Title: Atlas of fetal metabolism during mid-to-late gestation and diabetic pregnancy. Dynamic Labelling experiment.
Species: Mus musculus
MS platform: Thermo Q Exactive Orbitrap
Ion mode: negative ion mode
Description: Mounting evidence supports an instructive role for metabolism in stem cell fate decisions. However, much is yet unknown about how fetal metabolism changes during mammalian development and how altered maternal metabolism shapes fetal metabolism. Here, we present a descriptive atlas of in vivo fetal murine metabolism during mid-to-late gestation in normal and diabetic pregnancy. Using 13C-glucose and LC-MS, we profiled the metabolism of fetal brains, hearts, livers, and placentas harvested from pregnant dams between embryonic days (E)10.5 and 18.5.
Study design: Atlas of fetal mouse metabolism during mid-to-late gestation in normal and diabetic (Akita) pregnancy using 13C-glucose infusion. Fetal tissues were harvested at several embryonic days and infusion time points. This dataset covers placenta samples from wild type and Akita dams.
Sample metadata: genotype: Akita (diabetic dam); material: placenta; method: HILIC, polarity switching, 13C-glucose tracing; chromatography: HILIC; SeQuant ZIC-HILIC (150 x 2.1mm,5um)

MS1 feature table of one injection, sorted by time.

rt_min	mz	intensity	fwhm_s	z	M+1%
1.39	371.964	6.4e3	27	-	-
1.39	264.868	6.4e3	27	-	-
1.39	72.968	5.6e3	27	-	-
1.56	473.280	7.2e4	21	-	-
1.62	221.081	9.2e4	13	-	-
1.67	750.540	1.7e5	15	-	-
1.67	772.524	1.6e5	13	1	75
1.67	774.539	1.3e5	15	1	57
1.67	249.148	1.0e5	24	-	-
1.67	195.138	8.5e4	9	-	-
1.67	117.018	6.6e4	16	-	-
1.67	221.153	4.9e4	16	-	-
1.72	536.501	1.7e5	12	-	-
1.72	892.565	1.3e5	18	-	-
1.72	169.122	8.9e4	21	-	-
1.72	852.572	6.1e4	18	-	-
1.76	233.153	1.9e5	18	-	-
1.76	816.535	1.7e5	18	-	-
1.76	386.180	1.5e5	21	-	-
1.76	235.169	1.1e5	24	-	-
1.76	145.049	1.0e5	21	-	-
1.76	199.132	8.0e4	21	-	-
1.76	93.618	6.8e4	12	-	-
1.81	252.232	1.7e5	9	-	-
1.81	141.090	1.3e5	21	-	-
1.81	826.557	1.1e5	18	-	-
1.81	140.070	8.4e4	37	-	-
1.81	187.096	6.7e4	40	-	-
1.81	114.935	5.6e4	95	-	-
1.86	151.038	8.2e4	34	-	-
1.86	90.952	4.9e4	18	-	-
1.86	169.085	3.9e4	40	-	-
1.91	160.096	1.9e5	12	-	-
1.91	171.101	1.2e5	30	-	-
1.91	419.255	1.1e5	16	-	-
1.91	184.133	8.4e4	12	-	-
1.91	113.059	6.9e4	16	-	-
1.91	155.070	6.4e4	21	-	-
1.91	142.086	5.7e4	22	-	-
1.91	137.939	5.0e4	263	-	-
